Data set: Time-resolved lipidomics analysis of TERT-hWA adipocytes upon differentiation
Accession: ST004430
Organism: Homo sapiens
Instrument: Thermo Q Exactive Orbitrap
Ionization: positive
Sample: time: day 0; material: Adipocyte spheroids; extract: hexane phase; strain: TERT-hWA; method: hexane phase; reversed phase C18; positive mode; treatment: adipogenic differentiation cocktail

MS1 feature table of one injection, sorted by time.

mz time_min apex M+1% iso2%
491.375 4.65 1.8e5 53 -
317.042 4.65 1.6e5 - -
347.316 4.65 1.5e5 - -
271.033 4.65 5.7e4 - -
393.377 4.65 5.3e4 - -
430.410 4.65 4.2e4 - -
323.190 4.65 3.8e4 - -
268.155 4.65 3.0e4 - -
260.150 4.65 2.8e4 - -
330.228 4.65 2.6e4 - -
327.142 4.65 2.5e4 - -
385.236 4.69 1.2e5 23 -
407.333 4.69 4.4e4 - -
251.201 4.69 3.1e4 - -
469.362 4.74 1.4e5 64 -
270.243 4.74 4.6e4 - -
300.278 4.74 2.6e4 - -
325.272 4.78 1.2e5 - -
447.349 4.78 1.2e5 - -
876.663 4.78 9.2e4 - -
336.238 4.78 3.1e4 - -
674.775 4.78 2.8e4 - -
415.249 4.82 1.0e5 - -
384.384 4.82 7.6e4 - -
436.367 4.82 5.5e4 - -
295.227 4.82 2.9e4 - -
513.359 4.87 1.9e5 - -
558.417 4.87 1.8e5 - -
832.637 4.87 8.7e4 - -
297.185 4.87 8.4e4 - -
339.326 4.87 7.0e4 - -
316.249 4.87 3.6e4 - -
340.212 4.87 2.7e4 - -
371.258 4.91 1.7e5 - -
788.610 4.91 1.1e5 - -
477.299 4.91 7.6e4 - -
450.380 4.91 4.3e4 - -
479.392 4.91 4.2e4 - -
388.255 4.91 3.0e4 - -
432.242 4.91 2.9e4 - -
730.511 4.96 4.8e4 - -
444.288 4.96 4.0e4 - -
495.834 4.96 3.3e4 - -
356.280 5.00 1.6e5 18 -
744.584 5.00 1.2e5 - -
386.327 5.00 8.4e4 - -
361.332 5.00 7.2e4 - -
341.269 5.00 6.2e4 - -
735.466 5.00 4.1e4 - -
300.254 5.00 3.5e4 - -
429.406 5.05 1.5e5 - -
493.351 5.05 1.0e5 - -
460.364 5.05 8.3e4 - -
392.337 5.05 5.9e4 - -
927.503 5.05 5.8e4 - -
516.426 5.05 5.2e4 - -
446.888 5.05 4.1e4 - -
348.239 5.05 3.6e4 - -
563.822 5.05 3.5e4 - -
375.844 5.05 2.8e4 - -
406.330 5.09 1.8e5 - -
384.348 5.09 1.6e5 - -
700.558 5.09 1.2e5 - -
798.587 5.09 9.1e4 - -
488.395 5.09 8.8e4 - -
270.243 5.09 5.7e4 - -
271.227 5.09 4.6e4 - -
310.223 5.09 3.2e4 - -
340.394 5.13 1.5e5 24 -
465.299 5.13 8.5e4 - -
484.801 5.13 4.7e4 - -
703.508 5.13 4.2e4 - -
319.285 5.13 3.3e4 - -
252.181 5.13 2.6e4 - -
399.251 5.18 1.4e5 - -
656.532 5.18 1.4e5 - -
366.242 5.18 7.5e4 - -
343.285 5.18 7.5e4 - -
681.495 5.18 6.0e4 67 -
268.176 5.18 3.9e4 - -
708.821 5.18 3.5e4 - -
302.233 5.18 3.1e4 - -
474.359 5.22 1.8e5 - -
355.227 5.22 1.4e5 - -
365.267 5.22 1.3e5 - -
444.324 5.22 9.9e4 - -
659.483 5.22 7.5e4 68 -
399.267 5.22 6.8e4 - -
911.528 5.22 4.2e4 - -
906.574 5.22 4.2e4 - -
752.792 5.22 3.9e4 - -
320.207 5.22 3.8e4 - -
406.244 5.22 3.3e4 - -
339.288 5.27 1.8e5 - -
612.505 5.27 1.2e5 - -
373.070 5.27 3.9e4 - -
322.295 5.27 2.8e4 - -
656.227 5.31 1.6e5 53 41
549.356 5.31 1.2e5 - -
357.300 5.31 9.2e4 - -
637.469 5.31 8.4e4 66 -
379.282 5.31 8.3e4 - -
403.362 5.31 4.5e4 - -
709.825 5.31 2.7e4 - -
615.456 5.36 1.0e5 54 -
293.173 5.36 3.8e4 - -
568.479 5.40 1.3e5 - -
593.443 5.40 9.7e4 67 -
488.375 5.40 9.6e4 - -
406.352 5.40 5.8e4 - -
269.175 5.40 3.2e4 - -
536.167 5.45 5.7e4 - -
462.147 5.45 4.5e4 - -
269.136 5.45 4.3e4 - -
413.304 5.49 2.0e5 - -
524.453 5.49 1.6e5 - -
310.311 5.49 1.6e5 - -
571.430 5.49 9.5e4 66 -
384.208 5.49 4.4e4 - -
620.776 5.49 3.8e4 - -
353.342 5.54 6.6e4 - -
309.204 5.54 3.9e4 - -
298.347 5.54 3.1e4 - -
499.905 5.54 2.8e4 - -
358.251 5.58 2.3e5 28 -
375.347 5.58 9.8e4 - -
549.417 5.58 9.8e4 68 -
362.327 5.58 6.6e4 - -
420.405 5.58 4.4e4 - -
464.394 5.58 4.3e4 - -
502.410 5.58 4.1e4 - -
480.426 5.62 1.8e5 - -
527.404 5.62 1.0e5 - -
604.791 5.62 8.3e4 - -
391.195 5.62 8.1e4 - -
672.778 5.62 6.6e4 - -
428.839 5.62 5.7e4 - -
641.838 5.62 5.6e4 - -
427.847 5.62 4.7e4 - -
413.244 5.67 2.1e5 - -
478.353 5.67 2.1e5 - -
473.323 5.67 1.9e5 - -
481.254 5.67 1.7e5 - -
871.562 5.67 1.2e5 - -
449.339 5.67 1.1e5 - -
524.395 5.67 1.1e5 - -
398.400 5.67 7.2e4 - -
360.851 5.67 6.5e4 - -
538.800 5.67 6.1e4 - -
382.332 5.67 6.0e4 - -
486.798 5.67 5.4e4 - -
334.837 5.67 5.3e4 - -
295.227 5.67 5.3e4 - -
520.437 5.67 5.2e4 - -
281.166 5.67 4.6e4 - -
321.206 5.67 4.6e4 - -
368.872 5.67 4.3e4 - -
702.537 5.67 3.8e4 - -
278.269 5.67 3.8e4 - -
310.223 5.67 3.5e4 - -
591.401 5.71 2.1e5 22 -
494.830 5.71 1.3e5 37 -
331.226 5.71 8.9e4 - -
507.369 5.71 4.7e4 - -
474.380 5.71 4.4e4 - -
307.857 5.71 4.4e4 - -
483.378 5.71 4.2e4 - -
436.400 5.76 2.0e5 - -
296.244 5.76 6.2e4 - -
444.287 5.76 5.7e4 - -
557.446 5.76 3.4e4 - -
301.238 5.80 2.1e5 - -
851.594 5.80 1.6e5 - -
434.324 5.80 1.5e5 - -
420.369 5.80 1.1e5 - -
370.129 5.80 5.6e4 - -
293.196 5.80 4.0e4 - -
336.238 5.80 4.0e4 - -
300.254 5.80 3.8e4 - -
358.854 5.85 1.4e5 - -
426.842 5.85 1.3e5 - -
548.829 5.85 9.5e4 - -
811.607 5.85 7.3e4 - -
400.828 5.85 7.3e4 - -
412.416 5.85 5.4e4 - -
708.821 5.85 5.4e4 55 -
583.296 5.85 4.9e4 - -
742.762 5.85 3.6e4 - -
401.342 5.89 2.0e5 - -
331.321 5.89 7.3e4 - -
393.377 5.89 4.5e4 - -
541.451 5.89 3.6e4 - -
533.397 5.89 3.2e4 - -
567.322 5.94 2.0e5 31 -
405.301 5.94 1.7e5 29 -
427.283 5.94 1.4e5 - -
546.343 5.94 1.3e5 - -
490.346 5.94 1.1e5 39 -
298.311 5.94 5.8e4 - -
376.342 5.94 4.8e4 - -
